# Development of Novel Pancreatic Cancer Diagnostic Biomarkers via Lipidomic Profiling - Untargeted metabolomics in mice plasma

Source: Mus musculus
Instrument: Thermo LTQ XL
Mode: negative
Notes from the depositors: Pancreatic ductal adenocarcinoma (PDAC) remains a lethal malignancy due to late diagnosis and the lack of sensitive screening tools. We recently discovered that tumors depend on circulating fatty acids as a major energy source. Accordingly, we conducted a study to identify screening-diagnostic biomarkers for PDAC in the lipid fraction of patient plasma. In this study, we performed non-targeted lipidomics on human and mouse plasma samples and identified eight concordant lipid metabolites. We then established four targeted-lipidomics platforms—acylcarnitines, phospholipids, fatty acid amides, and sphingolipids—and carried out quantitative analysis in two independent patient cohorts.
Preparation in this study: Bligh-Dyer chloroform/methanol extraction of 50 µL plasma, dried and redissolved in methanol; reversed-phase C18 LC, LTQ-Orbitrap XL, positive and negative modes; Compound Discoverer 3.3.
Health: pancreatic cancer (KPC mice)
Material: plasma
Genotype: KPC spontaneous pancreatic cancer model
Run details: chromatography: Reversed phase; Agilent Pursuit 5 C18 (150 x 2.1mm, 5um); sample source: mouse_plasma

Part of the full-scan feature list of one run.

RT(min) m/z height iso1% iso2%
12.15 127.037 2.9e4 - -
12.15 229.179 2.6e4 - -
12.24 173.117 5.2e4 - -
12.24 186.982 3.9e4 - -
12.24 138.019 2.9e4 - -
12.24 299.257 2.6e4 - -
12.40 859.684 2.6e4 - -
12.41 613.546 3.6e4 - -
12.41 115.328 3.2e4 - -
12.41 187.089 3.0e4 - -
12.41 271.226 2.7e4 - -
12.42 172.966 1.2e5 - -
12.42 299.257 2.6e4 - -
12.45 201.148 2.4e4 - -
12.58 187.057 2.1e4 - -
12.69 186.981 2.6e4 - -
12.72 694.630 2.4e5 46 -
12.72 684.602 6.5e4 - -
12.72 174.955 3.9e4 - -
12.76 140.994 2.5e4 - -
12.89 257.210 3.3e4 - -
13.08 115.319 3.3e4 - -
13.08 313.273 3.0e4 - -
13.08 229.128 2.5e4 - -
13.10 186.981 2.0e4 - -
13.29 452.919 2.3e4 - -
13.30 172.966 6.5e4 - -
13.30 271.226 2.7e4 - -
13.41 452.919 2.0e4 - -
13.41 186.982 1.8e4 - -
13.53 173.117 2.6e4 - -
13.53 174.955 1.8e4 - -
13.67 172.966 5.5e4 - -
13.67 313.273 2.5e4 - -
13.82 327.288 2.0e4 - -
13.85 172.966 5.5e4 - -
13.87 186.981 2.0e4 - -
13.96 172.982 5.2e4 - -
13.97 452.920 2.5e4 - -
13.97 229.130 2.2e4 - -
14.02 172.966 6.3e4 - -
14.11 229.180 2.3e4 - -
14.19 627.561 1.2e5 42 -
14.27 172.982 5.9e4 - -
14.28 173.117 2.9e4 - -
14.29 452.919 2.3e4 - -
14.35 172.966 6.2e4 - -
14.57 115.306 2.9e4 - -
14.59 452.920 2.8e4 - -
14.59 313.273 2.4e4 - -
14.89 115.310 2.5e4 - -
15.03 299.257 3.1e4 - -
15.10 172.966 5.9e4 - -
15.10 173.117 2.8e4 - -
15.12 271.226 2.8e4 - -
15.12 313.273 2.6e4 - -
15.18 115.313 2.5e4 - -
15.22 243.195 2.5e4 - -
15.23 271.226 2.1e4 - -
15.46 115.304 2.4e4 - -
15.46 313.272 2.2e4 - -
15.59 173.117 2.6e4 - -
15.69 172.981 5.4e4 - -
15.73 452.920 2.5e4 - -
15.75 172.966 6.0e4 - -
15.75 271.226 2.6e4 - -
15.78 243.195 2.2e4 - -
16.00 172.966 6.4e4 - -
16.13 172.982 5.9e4 - -
16.13 271.226 2.4e4 - -
16.13 299.257 2.4e4 - -
16.13 229.179 2.4e4 - -
16.15 115.308 2.8e4 - -
16.22 257.210 2.3e4 - -
16.23 242.942 2.8e4 - -
16.25 115.310 3.2e4 - -
16.25 452.919 2.6e4 - -
16.32 243.195 2.2e4 - -
16.40 229.179 2.1e4 - -
16.42 172.966 5.7e4 - -
16.44 452.919 2.5e4 - -
16.44 271.226 2.3e4 - -
16.52 299.257 2.5e4 - -
16.52 243.195 2.3e4 - -
16.53 173.117 2.9e4 - -
16.53 115.305 2.5e4 - -
16.55 257.210 2.3e4 - -
16.64 229.179 2.1e4 - -
16.71 271.226 2.1e4 - -
16.79 452.919 2.5e4 - -
16.79 186.982 2.1e4 - -
16.82 173.117 2.5e4 - -
16.93 452.919 2.4e4 - -
17.02 115.316 2.3e4 - -
17.14 172.966 8.0e4 - -
17.15 139.006 1.2e5 - -
17.15 96.960 3.8e4 - -
17.24 218.971 3.2e4 - -
17.50 238.930 8.9e4 - -
17.53 248.959 1.2e6 5 -
17.53 316.946 8.0e5 - -
17.53 384.932 3.2e5 - -
17.53 452.920 1.3e5 - -
17.53 306.917 7.4e4 - -
17.54 112.985 1.9e6 - -
17.54 180.972 5.9e5 - -
17.54 154.973 3.6e5 - -
17.54 128.974 1.2e5 - -
17.55 126.979 6.0e4 - -
17.61 378.916 1.3e5 - -
17.64 226.965 2.2e5 - -
17.64 310.929 1.8e5 - -
17.64 294.951 9.8e4 - -
17.64 268.952 6.8e4 - -
17.65 242.942 4.4e5 - -
17.65 102.956 8.0e4 - -
17.70 174.955 1.4e6 - -
17.70 158.978 4.5e5 12 -
17.70 144.999 7.1e4 - -
17.74 304.912 2.9e5 - -
17.74 160.976 2.5e5 - -
17.74 189.007 2.3e5 - -
17.74 288.934 2.1e5 - -
17.74 173.030 6.8e4 - -
17.75 146.960 6.2e4 - -
17.75 130.983 5.6e4 - -
17.77 262.935 9.4e4 - -
17.78 164.926 1.0e5 - -
17.78 139.006 6.6e4 - -
18.23 238.930 3.8e4 - -
18.23 254.937 3.4e4 - -
18.89 254.937 2.8e4 - -
19.00 378.915 2.6e4 - -
19.21 158.974 8.9e4 - -
19.22 378.916 3.2e4 - -
19.54 158.978 9.0e4 - -
19.54 238.930 2.8e4 - -
